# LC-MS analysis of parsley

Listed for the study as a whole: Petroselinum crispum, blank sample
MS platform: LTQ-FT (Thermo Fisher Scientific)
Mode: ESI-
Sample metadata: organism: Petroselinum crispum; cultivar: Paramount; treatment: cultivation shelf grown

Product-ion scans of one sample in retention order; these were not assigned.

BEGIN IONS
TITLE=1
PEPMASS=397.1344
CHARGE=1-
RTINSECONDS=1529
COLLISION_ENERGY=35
113.0651 5
118.9138 2
160.9905 5
175.0728 9
176.0156 3
176.8800 3
221.0863 15
222.1424 8
223.1939 6
263.1492 2
280.7846 5
335.2059 3
337.3972 5
338.4141 5
339.1796 23
353.2746 100
380.1313 10
381.2067 32
END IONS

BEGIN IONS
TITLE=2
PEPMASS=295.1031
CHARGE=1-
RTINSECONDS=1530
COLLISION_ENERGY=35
85.0299 1
86.9703 7
88.9614 59
97.0331 5
100.9614 61
112.9991 74
114.9845 5
117.8726 2
118.9861 100
125.0285 7
130.9726 33
133.0001 28
142.9689 51
148.9680 15
158.9987 4
160.9291 20
179.0065 40
249.0659 86
END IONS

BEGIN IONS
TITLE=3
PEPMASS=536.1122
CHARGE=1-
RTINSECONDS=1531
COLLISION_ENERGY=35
197.0595 6
254.1574 17
323.1033 12
341.2664 34
373.1958 24
383.1069 14
401.1915 5
407.1426 22
426.3178 7
435.3399 7
440.2708 5
452.2005 36
458.2067 8
461.2820 10
470.2255 100
484.2709 22
502.1897 51
518.1819 89
END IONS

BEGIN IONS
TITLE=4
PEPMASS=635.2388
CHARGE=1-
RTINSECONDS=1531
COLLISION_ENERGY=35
185.0420 4
295.1237 100
339.0572 6
368.2207 16
397.4251 21
427.2476 7
455.1950 4
459.2899 11
473.0005 5
501.2667 7
537.2153 10
551.0942 8
555.0775 10
589.1931 28
591.4206 8
593.2379 7
598.8636 7
617.0130 15
END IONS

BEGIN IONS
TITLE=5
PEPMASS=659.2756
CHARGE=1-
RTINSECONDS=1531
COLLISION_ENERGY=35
275.3128 5
295.1055 100
319.0825 10
325.1631 5
337.9971 4
349.1572 10
363.0796 15
423.2109 11
438.2765 4
483.0657 4
487.0893 6
527.2943 6
530.0063 12
537.8828 10
615.4308 15
623.2133 6
630.5822 5
641.4763 25
END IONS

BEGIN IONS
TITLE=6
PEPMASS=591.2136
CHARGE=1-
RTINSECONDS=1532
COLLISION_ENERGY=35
295.1866 100
296.2103 53
380.4644 9
384.2137 10
391.7485 7
419.2743 8
432.1866 13
459.3080 6
462.6572 8
463.3017 24
466.4590 6
502.0054 12
508.2448 5
529.3781 9
546.3604 15
548.4828 16
558.2426 8
575.5076 11
END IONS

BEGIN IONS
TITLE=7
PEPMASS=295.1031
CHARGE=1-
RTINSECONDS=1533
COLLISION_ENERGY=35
87.0970 2
88.9506 53
94.8788 7
101.0095 58
112.9663 92
119.0303 100
125.1300 3
130.9706 17
133.0553 24
139.8469 1
143.0193 46
149.0412 7
161.0590 15
178.9540 46
249.1832 100
276.8395 3
END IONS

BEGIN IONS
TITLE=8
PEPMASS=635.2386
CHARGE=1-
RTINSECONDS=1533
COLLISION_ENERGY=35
272.0802 3
295.1335 100
299.3542 3
341.0950 6
368.1328 6
397.2851 7
399.3637 11
453.1578 6
459.3015 3
471.9492 5
502.2220 4
527.5618 4
543.7309 7
587.3655 3
589.0249 33
591.4319 14
601.3566 3
616.8894 10
END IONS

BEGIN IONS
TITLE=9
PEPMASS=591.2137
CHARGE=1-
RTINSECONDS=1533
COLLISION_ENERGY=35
281.7469 10
295.2011 100
296.2328 97
307.1426 5
371.1782 13
397.0351 4
471.3099 7
477.4660 16
491.5348 6
499.9954 7
513.3148 12
530.2738 13
532.0530 6
544.1531 4
546.4578 5
548.3777 8
551.5291 4
574.3018 16
END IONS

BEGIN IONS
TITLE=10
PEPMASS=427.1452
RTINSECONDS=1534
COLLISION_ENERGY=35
156.9355 24
158.8609 8
161.0033 11
175.0646 8
251.1040 25
293.1251 15
295.2747 21
307.2478 60
329.0602 27
337.3259 20
341.3805 17
361.3042 14
364.8781 12
367.2179 28
381.1375 100
383.2600 23
389.1657 25
409.2297 88
END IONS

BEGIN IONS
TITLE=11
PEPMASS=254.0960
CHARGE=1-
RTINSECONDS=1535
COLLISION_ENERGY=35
143.9250 76
151.1094 13
192.2376 50
194.2084 48
205.9553 100
206.9772 29
208.0172 83
224.7816 36
233.9073 19
END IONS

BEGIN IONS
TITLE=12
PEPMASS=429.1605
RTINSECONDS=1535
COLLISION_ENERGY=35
133.0709 2
333.0245 1
339.2316 2
383.2522 100
385.1471 1
411.0764 1
END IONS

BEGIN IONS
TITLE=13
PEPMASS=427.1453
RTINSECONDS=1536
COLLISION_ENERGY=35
128.9501 11
156.9728 17
161.1821 21
172.8826 9
175.0769 12
231.1755 13
250.7226 9
295.0568 18
307.3419 23
309.2956 9
329.2994 16
337.1109 8
365.2693 9
377.1999 13
380.4686 8
381.1591 100
383.1250 11
409.1250 58
END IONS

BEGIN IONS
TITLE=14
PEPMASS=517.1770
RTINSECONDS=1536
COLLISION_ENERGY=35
281.2376 14
282.2969 16
295.2896 45
362.2457 28
363.0541 9
381.1201 16
397.2657 40
401.1274 27
421.1094 28
423.2111 9
424.0172 14
424.7204 7
435.4216 11
439.2563 42
441.2145 13
471.0312 100
471.7550 5
499.4156 69
END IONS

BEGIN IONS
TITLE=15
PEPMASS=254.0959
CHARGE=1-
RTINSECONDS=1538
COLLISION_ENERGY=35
191.9738 26
206.1866 11
207.9939 41
210.1073 15
236.0723 100
END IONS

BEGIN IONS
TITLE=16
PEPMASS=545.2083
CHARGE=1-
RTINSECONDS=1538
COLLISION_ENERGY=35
266.1876 3
294.7062 3
295.6869 6
355.2518 3
385.3049 4
395.1959 8
422.0284 3
428.4436 4
451.7331 11
459.4715 25
471.4253 19
501.1024 100
503.0316 10
509.2155 3
511.2368 4
529.3227 12
END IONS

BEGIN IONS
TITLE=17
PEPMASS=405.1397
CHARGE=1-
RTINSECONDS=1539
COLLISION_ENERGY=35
161.1786 3
171.9979 1
182.1531 4
197.1081 100
207.0148 5
243.2093 2
243.8852 1
249.0624 1
257.0318 2
307.1267 1
316.9435 4
358.9370 39
361.1957 4
369.1208 5
373.8535 4
387.0077 11
END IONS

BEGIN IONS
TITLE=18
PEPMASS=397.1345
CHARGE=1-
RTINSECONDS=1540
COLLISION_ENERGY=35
112.9997 21
116.9862 4
128.9368 9
143.0413 4
157.0878 20
159.0284 6
161.0185 15
167.1048 4
175.0260 41
220.9819 98
261.2592 4
279.2529 14
316.9977 3
335.2944 30
337.1753 73
351.3532 9
361.2046 5
379.1482 100
END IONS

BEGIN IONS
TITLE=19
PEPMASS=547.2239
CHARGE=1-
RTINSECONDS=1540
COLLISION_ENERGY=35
182.8833 12
243.1859 17
319.2595 21
323.2384 12
354.1113 8
392.9758 21
400.9388 18
404.8625 13
442.2697 22
443.1775 9
459.1401 9
460.3588 14
461.3499 15
463.4777 9
467.3112 44
501.3775 23
503.2690 29
529.5203 100
END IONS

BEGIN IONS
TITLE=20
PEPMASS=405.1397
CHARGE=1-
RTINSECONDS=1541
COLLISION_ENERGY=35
124.8702 1
161.0370 1
197.1222 100
207.1577 3
222.9720 2
237.9438 1
243.1719 2
307.3752 4
316.8021 2
341.3108 2
358.3735 3
359.0003 32
360.4007 3
369.2241 3
371.1210 2
377.1441 2
387.1935 15
395.3896 1
END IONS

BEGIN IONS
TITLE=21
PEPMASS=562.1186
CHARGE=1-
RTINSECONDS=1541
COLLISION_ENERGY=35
164.1155 2
206.9789 12
225.1260 5
305.1482 11
336.1028 100
378.1315 28
408.1978 6
451.1523 3
END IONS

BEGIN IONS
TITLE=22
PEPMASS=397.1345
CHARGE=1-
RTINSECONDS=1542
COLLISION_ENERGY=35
112.8789 13
115.0643 4
128.9436 4
156.9600 16
158.9739 4
161.0451 15
174.9959 40
201.0606 4
221.1095 73
261.1980 4
279.1851 4
297.2189 7
321.1052 2
335.2691 23
337.1606 60
351.1762 8
361.0560 5
379.2122 100
END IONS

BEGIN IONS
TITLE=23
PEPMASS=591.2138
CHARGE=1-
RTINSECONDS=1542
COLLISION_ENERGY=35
246.7405 1
267.2094 1
268.2859 1
295.1033 100
397.1812 3
414.9916 2
425.8101 2
455.2070 2
459.2534 3
487.3604 2
501.3710 2
507.0656 3
512.0771 1
513.2462 2
545.3972 5
547.5317 1
554.5136 1
573.0715 8
END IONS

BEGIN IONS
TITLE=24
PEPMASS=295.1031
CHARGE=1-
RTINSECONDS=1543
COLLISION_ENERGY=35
87.0192 14
88.9566 74
89.9900 24
100.9678 70
101.9770 48
112.9579 81
113.9513 62
118.9461 100
119.9685 58
130.8988 35
131.9669 17
143.0233 37
144.0160 25
160.9565 17
162.1028 21
180.0628 32
249.2316 16
250.2014 99
END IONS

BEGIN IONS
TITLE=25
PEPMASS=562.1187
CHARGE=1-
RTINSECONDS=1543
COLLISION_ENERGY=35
164.0415 4
207.0410 10
225.0683 4
305.1468 11
336.1500 100
378.2411 34
408.1370 6
451.1771 4
544.2660 1
END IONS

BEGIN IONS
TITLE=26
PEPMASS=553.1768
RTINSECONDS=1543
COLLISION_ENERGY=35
283.1057 14
351.1353 14
363.0227 16
364.2359 12
382.2643 12
397.2841 55
443.5009 41
450.4633 17
461.0287 17
469.1985 12
475.4338 18
478.5414 12
487.4017 26
493.2188 34
506.9385 41
509.2388 22
523.5543 16
535.0477 100
END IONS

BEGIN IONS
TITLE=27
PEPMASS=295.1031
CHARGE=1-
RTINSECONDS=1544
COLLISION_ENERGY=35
251.1657 100
END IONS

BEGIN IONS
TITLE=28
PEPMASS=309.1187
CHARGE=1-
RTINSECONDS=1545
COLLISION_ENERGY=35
100.8857 1
112.8784 3
119.0058 1
129.0146 3
133.0014 1
143.0758 3
145.9864 14
147.0739 6
161.0596 3
178.9175 4
217.1896 23
227.0964 3
243.2116 7
245.2580 15
263.0968 100
281.3047 1
291.1406 4
END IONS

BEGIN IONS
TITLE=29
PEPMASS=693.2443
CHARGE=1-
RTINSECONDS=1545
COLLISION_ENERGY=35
272.0857 2
295.1929 19
397.2690 100
519.2646 2
529.0411 1
555.9313 1
564.2915 2
578.5819 1
649.3795 3
END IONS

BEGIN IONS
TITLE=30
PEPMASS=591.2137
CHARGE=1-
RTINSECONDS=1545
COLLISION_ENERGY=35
295.2084 100
397.4886 3
409.1591 2
441.4857 1
453.3416 2
479.1624 3
485.3929 3
490.1815 1
500.9174 5
507.3256 4
529.2863 5
545.2124 5
547.3613 4
560.0891 2
572.4872 2
573.6481 22
END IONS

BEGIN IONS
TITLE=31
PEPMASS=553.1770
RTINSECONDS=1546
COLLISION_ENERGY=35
172.9386 28
215.2425 10
253.1904 23
333.0056 24
339.3298 21
397.3349 41
403.1700 14
419.1357 20
421.3645 22
445.1525 10
449.0490 44
475.1860 24
493.1992 42
507.0582 47
509.4001 100
511.3182 10
517.4745 13
535.1685 32
END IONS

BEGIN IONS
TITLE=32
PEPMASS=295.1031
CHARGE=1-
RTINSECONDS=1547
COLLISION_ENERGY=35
251.2021 100
END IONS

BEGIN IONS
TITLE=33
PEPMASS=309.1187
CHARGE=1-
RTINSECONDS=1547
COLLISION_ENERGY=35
100.8844 4
113.0562 5
115.9765 1
118.9663 2
128.9953 3
146.0201 9
147.0464 4
161.1314 1
179.0812 4
189.2237 2
217.1192 15
229.2296 1
237.1319 2
245.1135 13
263.0533 100
265.2361 2
281.2358 1
291.0943 7
END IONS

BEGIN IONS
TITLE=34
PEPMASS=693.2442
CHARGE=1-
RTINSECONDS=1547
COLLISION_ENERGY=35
295.1382 17
397.3071 100
508.3745 5
531.2784 3
543.5456 3
588.8878 1
627.5746 2
647.5269 3
656.9595 2
675.1819 10
END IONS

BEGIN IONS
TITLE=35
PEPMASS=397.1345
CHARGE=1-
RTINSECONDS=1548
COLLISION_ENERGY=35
112.9361 12
114.0505 8
128.9106 6
156.9888 12
158.0704 7
160.9788 7
174.9132 15
175.8239 16
221.1620 70
222.1763 41
335.1933 24
336.1693 22
337.3249 33
338.2788 66
352.2060 7
362.1021 7
379.1994 31
380.2815 100
END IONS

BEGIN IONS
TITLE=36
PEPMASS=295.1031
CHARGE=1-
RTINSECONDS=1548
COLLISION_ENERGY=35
88.9800 76
100.9802 50
101.8900 24
113.1180 68
114.0031 41
118.9070 69
120.0105 42
131.9602 12
133.0287 24
142.8675 17
143.9515 44
160.9167 18
161.9815 25
178.8701 20
180.0016 13
181.1161 8
250.2580 100
251.9692 10
END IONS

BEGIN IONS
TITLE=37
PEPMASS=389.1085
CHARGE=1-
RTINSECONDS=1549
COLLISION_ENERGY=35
112.9893 47
118.9555 74
125.0326 7
130.9530 16
143.0077 15
148.9690 17
160.9325 8
185.0675 7
209.1650 13
212.0540 8
227.1063 72
260.1662 58
313.2877 10
327.2217 11
329.0319 10
343.0633 100
345.2430 100
371.1912 75
END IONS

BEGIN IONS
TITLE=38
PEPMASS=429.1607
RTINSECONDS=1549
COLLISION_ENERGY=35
339.1036 2
341.3311 1
383.2224 100
385.2162 1
END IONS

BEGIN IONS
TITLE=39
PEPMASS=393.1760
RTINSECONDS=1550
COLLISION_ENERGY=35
132.9447 2
159.8452 4
161.0155 3
178.9778 7
213.0422 2
242.1854 3
278.2305 2
295.2444 35
301.2616 2
303.1203 3
309.0979 10
321.0585 4
325.1787 3
333.2184 3
347.1794 100
349.0230 3
350.1184 2
375.1575 5
END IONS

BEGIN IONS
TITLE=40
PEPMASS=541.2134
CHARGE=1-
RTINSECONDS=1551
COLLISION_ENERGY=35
257.0508 4
305.1884 8
332.0944 4
334.7921 2
361.3284 5
365.3910 2
380.1818 3
385.0098 2
390.2651 2
398.1946 3
403.4639 7
407.3119 2
451.1320 4
452.4737 3
495.1937 100
495.8330 2
497.1094 3
523.3076 12
END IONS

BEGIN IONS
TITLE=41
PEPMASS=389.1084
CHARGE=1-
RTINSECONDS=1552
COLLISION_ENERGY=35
112.9594 34
118.9996 46
131.1249 28
143.0954 12
148.9787 7
150.9252 8
166.9451 8
182.8380 14
209.0377 13
227.1512 54
260.1664 85
297.1606 11
327.0450 18
342.3804 32
343.1587 41
345.1634 100
353.1561 6
371.2254 64
END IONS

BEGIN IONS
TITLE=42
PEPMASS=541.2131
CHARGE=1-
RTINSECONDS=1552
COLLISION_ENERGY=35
269.2138 6
297.1658 4
306.2061 3
360.2263 3
403.2623 3
406.8254 5
409.0074 3
421.0576 2
437.2471 5
451.0934 3
452.0972 4
457.3882 2
469.1425 6
495.2621 100
497.3249 5
511.4783 10
523.3815 16
524.4864 4
END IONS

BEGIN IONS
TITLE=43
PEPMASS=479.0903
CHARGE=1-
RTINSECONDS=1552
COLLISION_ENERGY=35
197.0424 12
230.9666 5
284.1657 15
316.1389 6
323.3278 6
325.2617 5
344.0680 4
350.0302 9
351.3314 7
357.2320 21
369.2189 56
395.2038 7
401.1413 25
413.2092 64
417.2611 4
435.1303 100
445.1676 6
461.1502 21
END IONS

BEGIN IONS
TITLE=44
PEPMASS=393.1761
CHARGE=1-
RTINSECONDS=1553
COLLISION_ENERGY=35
160.9804 2
171.1958 3
178.9322 11
212.9398 6
215.1379 3
262.1705 3
269.1472 3
295.0991 36
303.1635 6
309.1656 10
317.0051 3
333.0690 3
338.1486 3
347.1219 100
349.2025 12
350.1464 4
365.2809 2
375.1681 8
END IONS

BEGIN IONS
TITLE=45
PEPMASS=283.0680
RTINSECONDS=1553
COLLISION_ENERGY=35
150.9541 100
237.1592 3
239.1338 1
268.1308 2
END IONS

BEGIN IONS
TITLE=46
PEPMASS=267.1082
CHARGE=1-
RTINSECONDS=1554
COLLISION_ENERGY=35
99.8651 2
120.9032 9
130.9502 6
134.8748 22
161.0324 4
167.1178 1
174.8767 5
176.8778 8
179.1470 62
194.1916 3
203.1049 10
205.0558 3
207.0515 22
220.9997 100
223.2591 14
238.9196 5
247.1013 10
249.1248 27
END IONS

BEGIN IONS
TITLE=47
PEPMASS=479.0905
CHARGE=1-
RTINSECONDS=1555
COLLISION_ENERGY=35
153.1151 3
197.0241 12
231.0776 3
240.1781 3
262.9400 4
284.1222 14
323.2962 5
325.2501 8
350.1032 10
351.2191 4
357.2987 18
369.2220 61
395.3000 6
401.1145 24
413.2660 61
417.1613 6
435.1668 100
461.2567 16
END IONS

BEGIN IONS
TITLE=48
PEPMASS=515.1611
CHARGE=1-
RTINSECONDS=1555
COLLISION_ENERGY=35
272.1691 53
289.2133 51
341.1964 20
341.9553 36
351.0386 22
395.1462 44
422.3248 63
422.9501 100
441.3324 41
443.3194 20
467.1241 15
469.1826 64
471.4271 44
479.4725 49
483.2999 28
495.2607 19
497.1147 57
497.7466 36
END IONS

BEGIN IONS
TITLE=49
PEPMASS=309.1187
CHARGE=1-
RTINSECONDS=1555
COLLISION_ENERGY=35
129.0328 3
130.1416 1
145.8708 4
146.8689 3
148.9365 3
161.0224 1
195.0537 6
219.1240 3
223.0242 1
227.0325 1
250.9839 6
265.0898 100
267.1611 14
293.2406 8
294.2780 2
END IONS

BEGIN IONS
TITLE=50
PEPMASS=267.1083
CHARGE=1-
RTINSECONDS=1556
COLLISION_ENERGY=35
100.0973 2
120.8394 9
131.1173 2
134.9275 1
141.1601 1
145.1755 3
178.9535 27
186.9536 2
203.2500 2
205.2103 4
207.0261 7
221.0904 100
223.1553 10
235.8985 6
237.2115 4
248.9717 18
END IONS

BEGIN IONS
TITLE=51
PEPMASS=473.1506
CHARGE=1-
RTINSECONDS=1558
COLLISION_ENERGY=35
265.0364 5
363.1269 2
375.4042 2
383.3972 2
388.9482 7
393.2389 10
395.2109 2
397.2101 6
407.1978 2
423.1148 4
427.2340 100
439.2533 2
440.1407 3
441.1134 3
443.2887 2
453.7735 2
454.6786 2
455.4979 2
END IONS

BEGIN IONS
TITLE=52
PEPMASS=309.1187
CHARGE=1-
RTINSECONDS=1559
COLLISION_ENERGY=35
146.0817 4
147.0391 6
148.0369 2
191.0410 1
194.9799 1
201.9270 1
209.1459 1
217.2327 2
218.0965 3
219.0143 5
220.9821 1
226.9884 1
245.2052 1
251.0311 5
264.1795 3
265.2274 100
267.1685 16
292.8575 3
END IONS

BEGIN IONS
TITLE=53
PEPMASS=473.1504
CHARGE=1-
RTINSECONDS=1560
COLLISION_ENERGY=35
188.1365 1
320.3394 3
352.3135 1
352.9906 1
367.7230 2
381.3980 2
383.3244 2
389.4267 1
393.0374 11
398.3589 2
405.1174 1
410.2213 3
415.2502 1
427.2822 100
429.3943 2
450.7466 2
453.1434 4
455.2073 12
END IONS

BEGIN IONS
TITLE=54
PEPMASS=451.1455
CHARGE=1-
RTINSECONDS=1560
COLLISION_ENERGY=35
132.9064 3
217.2171 3
253.9801 4
255.0398 5
273.1311 6
289.1306 4
306.2444 44
307.2641 30
331.2339 3
332.3177 6
333.1964 3
357.2065 4
367.2328 8
379.2688 6
391.3172 13
405.1133 100
406.6703 8
433.0849 7
END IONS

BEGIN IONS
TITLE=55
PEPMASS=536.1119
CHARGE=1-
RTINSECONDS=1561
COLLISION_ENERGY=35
254.1865 16
272.2806 7
320.0824 8
323.1642 14
341.2408 25
373.1724 34
383.2298 16
406.6705 8
407.2777 23
426.2470 8
435.2294 9
452.2156 38
458.2428 9
461.1990 9
470.2978 100
484.1741 30
502.2924 51
518.1606 100
END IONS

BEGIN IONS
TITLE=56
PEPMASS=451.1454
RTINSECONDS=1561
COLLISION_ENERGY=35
133.0369 2
254.2600 5
268.9742 2
272.1273 9
273.0453 6
306.1835 42
307.1388 9
314.0351 2
319.3846 3
331.2081 4
357.3111 5
367.0432 7
375.1583 5
379.2068 8
391.2868 8
405.1140 100
432.3094 5
433.2029 9
END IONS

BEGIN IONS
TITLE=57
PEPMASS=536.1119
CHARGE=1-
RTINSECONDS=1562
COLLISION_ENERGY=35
254.0661 12
255.1720 13
341.1942 18
342.1895 19
373.2484 18
374.2639 22
384.2339 15
407.0869 19
408.1207 24
452.0432 16
453.2975 37
470.2645 50
471.3174 91
485.2057 26
502.3592 23
503.3476 56
518.3265 38
519.2878 100
END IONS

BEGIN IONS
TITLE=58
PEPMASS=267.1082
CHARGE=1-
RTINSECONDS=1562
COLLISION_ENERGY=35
142.1610 11
148.9664 35
149.9261 11
151.0371 66
169.1580 16
175.9256 12
181.1301 59
182.9350 29
185.0112 15
201.1366 32
205.9449 19
213.0780 25
222.0062 59
224.0909 91
225.1401 100
227.1797 28
240.1803 14
250.1927 18
END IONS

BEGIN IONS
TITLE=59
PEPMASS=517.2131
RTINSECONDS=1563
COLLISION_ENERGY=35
329.0809 13
337.2871 12
354.2281 41
371.0616 16
378.2015 13
383.2776 39
397.0851 29
400.9265 22
425.0431 31
429.9209 20
439.1611 94
442.9908 17
444.0416 27
453.3417 12
456.9892 8
473.2773 30
479.4377 9
499.1216 100
END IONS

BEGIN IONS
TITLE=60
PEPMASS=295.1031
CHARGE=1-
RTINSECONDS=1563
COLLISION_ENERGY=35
84.8931 4
86.9621 5
97.1355 2
100.9459 80
112.9969 100
115.0538 4
118.9564 99
124.9525 12
131.0428 27
133.0323 25
143.0801 56
148.9478 18
158.8919 1
160.9719 43
178.9906 38
181.1108 2
239.2908 1
249.0101 14
END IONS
